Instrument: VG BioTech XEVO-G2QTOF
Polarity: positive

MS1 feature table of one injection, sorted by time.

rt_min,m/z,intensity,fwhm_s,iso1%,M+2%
2.93,531.112,4.9e2,1,-,-
2.93,692.221,6.6e2,1,-,-
2.93,492.227,6.6e2,2,-,-
2.93,708.199,7.1e2,3,-,-
2.93,518.144,4.3e2,1,-,-
2.94,467.114,6.1e2,1,-,-
2.94,189.091,5.6e2,1,-,-
2.94,492.233,4.6e2,1,-,-
2.94,773.234,1.1e3,1,-,-
2.94,303.050,5.9e2,1,-,-
2.94,273.059,5.7e2,1,-,-
2.94,467.123,4.9e2,1,-,-
2.94,193.072,8.0e2,2,-,-
2.94,223.135,5.2e2,1,-,-
2.95,705.166,1.0e3,1,-,-
2.95,630.166,4.8e2,2,-,-
2.95,189.087,6.2e2,1,-,-
2.95,413.167,4.9e2,2,-,-
2.95,629.178,1.1e3,1,-,-
2.95,147.079,5.3e2,2,-,-
2.95,305.066,1.0e3,1,-,-
2.96,205.123,1.0e3,4,-,-
2.96,337.093,6.2e2,1,-,-
2.96,193.068,6.9e2,1,-,-
2.96,189.091,5.5e2,1,-,-
2.96,353.087,8.8e2,2,-,-
2.96,223.132,7.0e2,2,-,-
2.96,165.092,6.4e2,1,-,-
2.96,135.045,4.2e2,1,-,-
2.97,629.161,1.1e3,2,-,-
2.97,337.088,7.7e2,1,-,-
2.97,327.106,4.4e2,2,-,-
2.97,466.107,6.3e2,1,-,-
2.97,139.038,5.5e2,2,-,-
2.97,181.050,7.9e2,2,-,-
2.97,594.242,6.1e2,1,-,-
2.97,693.213,5.2e2,1,-,-
2.97,447.115,1.2e3,4,27,-
2.97,341.143,4.2e2,1,-,-
2.98,388.158,7.0e2,3,-,-
2.98,266.163,4.7e2,1,-,-
2.98,337.094,6.6e2,1,-,-
2.98,708.187,6.5e2,1,-,-
2.98,518.135,5.6e2,2,-,-
2.98,531.146,5.1e2,1,-,-
2.98,516.120,4.7e2,1,-,-
2.98,693.202,6.6e2,2,-,-
2.98,181.047,4.5e2,1,-,-
2.99,147.044,6.1e2,4,-,-
2.99,209.151,6.6e2,1,-,-
2.99,110.020,5.6e2,6,-,-
2.99,649.228,5.3e2,1,-,-
2.99,693.192,6.1e2,1,-,-
2.99,353.085,6.7e2,1,-,-
2.99,295.059,6.3e2,1,-,-
3.00,179.033,4.5e2,3,-,-
3.00,596.246,5.8e2,1,-,-
3.00,465.110,5.0e2,2,-,-
3.00,531.151,4.6e2,1,-,-
3.00,707.177,1.2e3,1,-,-
3.00,225.149,8.9e2,3,-,-
3.00,487.124,5.2e2,3,28,-
3.00,613.180,4.7e2,0,-,-
3.00,365.135,5.0e2,1,-,-
3.01,708.189,5.0e2,2,-,-
3.01,347.122,4.7e2,1,-,-
3.01,387.162,4.8e2,1,-,-
3.01,365.141,4.3e2,1,-,-
3.01,158.961,1.1e3,6,-,-
3.01,518.143,7.5e2,3,-,-
3.01,535.131,6.3e2,0,32,-
3.01,711.203,4.7e2,1,-,-
3.02,365.138,9.1e2,0,-,-
3.02,705.169,6.0e2,2,-,-
3.02,318.161,8.5e2,1,-,-
3.02,179.035,5.8e2,2,-,-
3.02,130.159,4.7e2,4,-,-
3.02,261.127,4.3e2,3,-,-
3.03,579.213,1.1e3,1,-,-
3.03,209.154,1.0e3,4,-,-
3.03,447.121,6.1e2,1,23,-
3.03,595.166,6.1e2,3,16,-
3.03,692.195,8.4e2,2,-,-
3.03,177.054,4.6e2,2,-,-
3.03,197.081,1.1e3,2,-,-
3.03,149.074,9.7e2,3,-,-
3.03,478.651,8.2e2,1,-,-
3.03,693.216,7.4e2,1,33,-
3.03,469.148,4.5e2,1,51,-
3.03,447.113,7.8e2,1,-,-
3.03,579.204,6.1e2,1,-,-
3.03,518.136,5.7e2,1,-,-
3.03,478.151,1.4e3,2,-,-
3.03,318.155,7.6e2,3,-,-
3.03,692.182,6.8e2,1,-,-
3.03,648.208,6.8e2,1,-,-
3.03,156.101,4.9e2,3,-,-
3.04,693.202,8.8e2,1,36,-
3.04,153.130,4.8e2,1,-,-
3.04,447.105,4.6e2,2,-,-
3.04,443.224,1.4e3,2,27,-
3.04,499.194,4.5e2,1,-,-
3.04,273.058,4.5e2,1,-,-
3.04,551.130,5.9e2,1,-,-
3.05,736.646,7.4e2,1,-,-
3.05,728.173,6.1e2,1,-,-
3.05,301.038,1.3e3,2,-,-
3.05,354.090,5.2e2,1,-,-
3.05,1063.306,6.0e2,1,-,-
3.05,955.320,4.3e2,1,-,-
3.06,1116.205,1.3e3,2,-,-
3.06,561.116,7.0e2,2,-,-
3.06,1063.279,6.2e2,1,-,-
3.06,543.625,5.1e2,1,-,-
3.06,354.092,5.1e2,2,-,-
3.06,358.117,5.7e2,1,-,-
3.06,543.637,5.0e2,2,-,-
3.06,737.161,9.0e2,4,-,-
3.06,401.159,5.6e2,1,-,-
3.06,377.087,4.4e2,1,-,-
3.07,1117.198,9.0e2,1,-,-
3.07,913.205,1.0e3,5,46,10
3.07,728.660,5.1e2,1,-,-
3.07,558.112,1.2e3,4,-,-
3.07,763.116,1.3e3,3,-,-
3.07,135.044,7.4e2,4,-,-
3.07,499.112,4.5e2,1,-,-
3.07,358.111,5.1e2,3,-,-
3.08,1063.294,5.9e2,1,-,-
3.08,499.131,8.2e2,2,-,-
3.08,517.134,7.0e2,1,25,-
3.08,1118.212,6.0e2,4,-,-
3.08,735.151,5.8e2,3,-,-
3.08,516.129,4.8e2,3,-,-
3.08,175.148,8.7e2,3,-,-
3.08,401.164,8.1e2,1,-,-
3.08,395.061,5.2e2,3,-,-
3.08,1118.224,7.2e2,1,21,-
3.08,444.166,8.0e2,2,-,-
3.09,601.085,5.8e2,3,36,-
3.09,499.124,9.5e2,1,21,-
3.09,1117.187,6.5e2,1,-,-
3.09,323.055,5.6e2,2,-,-
3.09,401.157,5.4e2,1,-,-
3.09,1117.229,7.8e2,2,-,-
3.09,560.619,1.1e3,1,-,-
3.09,543.642,5.6e2,2,-,-
3.10,558.615,8.5e2,4,-,-
3.10,551.122,5.1e2,3,-,-
3.10,763.129,8.8e2,1,-,-
3.10,913.699,7.7e2,3,-,-
3.10,403.184,5.4e2,1,-,-
3.10,708.191,6.5e2,1,-,-
3.10,401.164,9.7e2,2,-,-
3.11,736.646,6.9e2,1,-,-
3.11,543.136,1.0e3,4,59,-
3.11,728.169,8.2e2,3,25,-
3.11,561.114,7.4e2,2,45,-
3.11,395.059,5.3e2,1,-,-
3.11,737.172,5.3e2,1,-,-
3.12,1116.220,6.6e2,2,-,-
3.12,227.091,5.6e2,3,-,-
3.12,461.229,4.8e2,2,-,-
3.12,171.102,6.5e2,3,-,-
3.12,762.116,5.2e2,1,-,-
3.12,596.241,5.2e2,1,45,-
3.12,358.114,5.1e2,1,-,-
3.12,1063.314,4.7e2,4,-,-
3.12,219.149,6.9e2,3,-,-
3.12,179.033,6.5e2,6,-,-
3.12,1063.292,6.1e2,3,40,-
3.13,601.093,4.7e2,2,-,-
3.13,710.207,1.3e3,3,-,-
3.15,517.136,1.0e3,2,-,-
3.15,691.185,7.8e2,2,-,-
3.15,387.202,4.5e2,2,-,-
3.15,449.109,7.6e2,1,-,-
3.15,264.125,7.5e2,2,-,-
3.15,693.205,6.9e2,4,-,-
3.15,402.690,5.0e2,3,-,-
3.15,110.020,4.7e2,2,-,-
3.15,426.177,4.6e2,4,-,-
3.15,426.234,4.3e2,2,-,-
3.15,217.155,1.1e3,2,-,-
3.15,433.150,5.7e2,2,-,-
3.16,217.157,1.4e3,3,-,-
3.16,354.092,6.9e2,5,-,-
3.16,401.178,5.0e2,1,-,-
3.16,265.153,4.4e2,2,-,-
3.16,222.120,4.4e2,2,-,-
3.16,239.128,1.3e3,3,-,-
3.16,207.140,1.2e3,2,-,-
3.16,707.177,8.1e2,1,-,-
3.16,595.206,6.8e2,2,-,-
3.16,209.156,5.5e2,2,-,-
3.16,762.095,4.2e2,1,-,-
3.16,595.263,1.2e3,1,-,-
3.16,559.114,6.0e2,1,-,-
3.16,264.123,6.0e2,1,-,-
3.16,433.144,4.8e2,1,-,-
3.16,387.210,4.4e2,1,-,-
3.17,402.186,1.2e3,1,23,-
3.17,303.103,9.2e2,1,-,-
3.17,517.136,7.6e2,2,-,-
3.17,227.165,7.0e2,1,-,-
3.17,393.150,4.8e2,3,20,-
3.17,175.146,4.3e2,1,-,-
3.17,133.065,8.2e2,2,-,-
3.17,325.073,6.1e2,1,-,-
3.18,181.051,7.0e2,2,-,-
3.18,135.044,4.5e2,2,-,-
3.18,710.198,5.4e2,2,-,-
3.18,579.248,5.4e2,1,-,-
3.18,273.062,5.2e2,1,-,-
3.18,209.155,6.5e2,1,-,-
3.18,217.154,6.0e2,1,-,-
3.18,495.214,5.6e2,1,-,-
3.19,443.214,7.7e2,1,-,-
3.19,451.204,4.7e2,1,-,-
3.19,474.167,5.1e2,1,-,-
3.19,393.052,7.2e2,2,-,-
3.19,343.083,6.9e2,2,23,-
3.19,354.093,4.6e2,2,-,-
3.20,443.223,1.0e3,4,-,-
3.20,535.144,9.5e2,2,-,-
3.20,579.279,5.6e2,1,-,-
3.20,607.148,5.2e2,3,-,-
3.20,337.092,4.4e2,1,-,-
3.20,475.184,6.3e2,2,-,-
3.20,191.108,4.9e2,1,-,-
3.20,343.077,6.9e2,1,-,-
3.20,289.154,4.3e2,1,-,-
3.21,147.040,6.4e2,1,-,-
3.21,209.155,6.1e2,4,-,-
3.21,312.123,4.9e2,2,-,-
3.21,312.120,7.0e2,1,-,-
3.21,685.247,5.4e2,3,-,-
3.21,707.183,4.4e2,4,-,-
3.21,641.177,7.0e2,1,-,-
3.22,229.157,5.9e2,1,-,-
3.22,549.261,4.4e2,1,-,-
3.22,110.021,6.1e2,2,-,-
3.22,531.148,9.8e2,1,-,-
3.22,475.175,7.2e2,1,-,-
3.22,579.265,4.8e2,1,-,-
3.22,422.136,4.4e2,1,36,-
3.22,472.243,8.6e2,2,-,-
3.22,641.168,7.6e2,1,34,-
3.22,440.149,6.1e2,2,29,-
3.22,444.170,5.2e2,1,-,-
3.23,472.250,6.5e2,2,-,-
3.23,871.213,4.9e2,1,-,-
3.23,182.985,4.5e2,2,-,-
3.23,595.251,1.3e3,1,-,-
3.23,353.085,7.7e2,3,-,-
3.23,325.069,4.5e2,1,-,-
3.24,709.188,6.8e2,1,-,-
3.24,685.238,5.3e2,1,-,-
3.24,549.165,5.1e2,1,-,-
3.24,691.186,4.6e2,1,-,-
3.24,608.231,4.5e2,2,-,-
3.24,227.129,4.5e2,1,-,-
3.24,287.108,5.1e2,1,-,-
3.24,130.966,4.8e2,3,-,-
3.24,495.209,4.4e2,1,-,-
3.24,277.116,4.4e2,0,-,-
3.25,210.149,6.5e2,1,-,-
3.25,217.154,6.3e2,1,-,-
3.25,441.124,1.2e3,1,-,-
3.25,217.151,5.3e2,2,-,-
3.25,595.161,4.7e2,2,-,-
3.25,446.196,4.7e2,1,-,-
3.26,421.188,6.8e2,1,-,-
3.26,259.086,5.8e2,1,-,-
3.26,295.101,9.5e2,1,15,-
3.26,388.197,5.4e2,1,-,-
3.27,158.961,9.8e2,9,-,-
3.27,457.079,6.4e2,2,-,-
3.27,594.261,1.3e3,2,-,-
3.27,456.072,7.5e2,3,-,-
3.27,679.245,4.5e2,1,-,-
3.27,578.249,4.3e2,2,-,-
3.27,217.157,4.8e2,1,-,-
3.28,495.217,6.9e2,5,62,-
3.28,421.196,6.9e2,2,-,-
3.28,472.248,6.4e2,1,-,-
3.28,209.151,5.9e2,2,-,-
3.28,147.115,5.6e2,1,-,-
3.28,295.111,5.7e2,1,-,-
3.28,295.099,8.4e2,1,-,-
3.29,594.200,6.3e2,2,-,-
3.29,442.118,5.7e2,1,-,-
3.29,205.086,4.7e2,4,-,-
3.29,492.183,4.6e2,1,-,-
3.29,356.110,5.8e2,2,-,-
3.29,145.049,5.1e2,2,-,-
3.29,295.105,8.0e2,1,-,-
3.29,345.131,7.2e2,1,-,-
3.29,147.117,6.2e2,1,-,-
3.29,356.101,4.9e2,1,-,-
3.30,134.060,4.3e2,2,-,-
3.30,474.174,1.4e3,1,-,-
3.30,182.082,7.2e2,3,-,-
3.30,504.189,6.2e2,2,-,-
3.30,193.082,5.2e2,2,-,-
3.30,326.143,4.4e2,1,-,-
3.30,478.651,1.3e3,3,54,-
3.30,206.078,4.7e2,2,-,-
3.31,165.054,1.0e3,2,-,-
3.31,474.185,9.7e2,1,-,-
3.31,709.198,8.8e2,5,-,-
3.31,470.229,1.0e3,1,-,-
3.32,423.177,5.8e2,1,-,-
3.32,161.060,8.8e2,2,-,-
3.32,550.267,4.5e2,1,-,-
3.32,193.086,9.3e2,2,-,-
3.32,470.218,6.0e2,1,-,-
3.32,474.173,1.3e3,1,-,-
3.32,579.263,9.4e2,1,-,-
3.32,209.118,9.4e2,5,-,-
3.32,359.171,6.5e2,3,-,-
3.32,261.088,5.7e2,1,-,-
3.32,308.094,5.2e2,1,-,-
3.33,163.075,1.0e3,3,13,-
3.33,178.060,9.7e2,1,-,-
3.33,161.058,8.0e2,2,-,-
3.33,425.089,5.8e2,2,-,-
3.33,163.112,4.8e2,2,-,-
3.33,597.176,1.2e3,3,12,-
3.33,481.190,6.1e2,2,-,-
3.33,343.175,5.7e2,3,-,-
3.33,175.039,6.3e2,3,-,-
3.33,709.197,5.8e2,2,-,-
3.33,224.067,5.2e2,1,-,-
3.33,470.226,5.0e2,2,-,-
3.33,579.246,4.9e2,1,-,-
3.34,163.077,6.4e2,1,-,-
3.34,133.063,4.4e2,1,-,-
3.34,355.095,8.6e2,1,-,-
3.34,343.181,5.2e2,1,-,-
3.34,469.144,4.9e2,2,-,-
3.34,395.075,1.1e3,2,-,-
3.34,345.130,4.3e2,1,-,-
3.34,481.180,9.0e2,1,-,-
3.34,697.148,5.4e2,0,-,-
3.35,492.196,4.6e2,2,-,-
3.35,402.177,7.1e2,2,29,-
3.35,469.150,6.1e2,1,-,-
3.35,663.205,5.1e2,1,-,-
3.35,478.148,8.9e2,1,-,-
3.35,308.099,6.1e2,1,-,-
3.35,694.214,9.0e2,2,37,-
3.35,697.157,8.1e2,2,-,-
3.35,422.236,5.3e2,1,-,-
3.35,395.060,5.1e2,1,-,-
3.35,694.200,5.1e2,1,-,-
3.35,871.223,4.6e2,2,-,-
3.36,179.106,7.7e2,2,-,-
3.36,175.036,4.9e2,1,-,-
3.36,475.179,5.4e2,1,-,-
3.36,345.133,4.2e2,0,-,-
3.36,261.086,8.6e2,2,-,-
3.36,196.066,9.0e2,1,-,-
3.36,193.074,6.3e2,1,-,-
3.36,167.106,4.7e2,1,-,-
3.37,481.191,4.3e2,2,-,-
3.37,191.143,1.3e3,4,-,-
3.37,470.216,5.3e2,1,-,-
3.37,492.174,4.3e2,1,-,-
3.37,261.089,9.0e2,2,-,-
3.38,398.150,6.2e2,1,-,-
3.38,394.064,5.1e2,1,-,-
3.38,173.132,1.1e3,4,16,-
3.38,697.176,4.4e2,1,-,-
3.38,760.097,4.9e2,0,-,-
3.38,762.106,8.3e2,1,-,-
3.38,647.204,6.1e2,1,69,-
3.38,1117.198,6.4e2,2,-,-
3.38,661.193,4.8e2,2,-,-
3.38,594.248,4.4e2,1,-,-
3.39,391.053,1.2e3,1,-,-
3.39,303.099,8.9e2,2,-,-
3.39,559.126,8.1e2,1,-,-
3.39,213.169,5.7e2,3,-,-
3.39,647.197,9.4e2,1,39,-
3.39,661.177,5.9e2,1,-,-
3.39,365.137,4.3e2,1,-,-
3.39,470.154,1.3e3,2,52,-
3.39,395.061,6.5e2,1,-,-
3.39,659.185,4.5e2,0,-,-
3.39,151.108,4.2e2,1,-,-
3.39,559.613,1.0e3,2,54,-
3.39,709.205,7.1e2,1,-,-
3.39,210.156,5.8e2,2,-,-
3.39,1116.186,5.2e2,2,-,-
3.39,1117.243,4.7e2,0,-,-
3.39,470.241,1.0e3,1,-,-
3.39,394.058,7.4e2,1,-,-
3.39,147.067,4.8e2,1,-,-
3.40,372.131,7.1e2,3,-,-
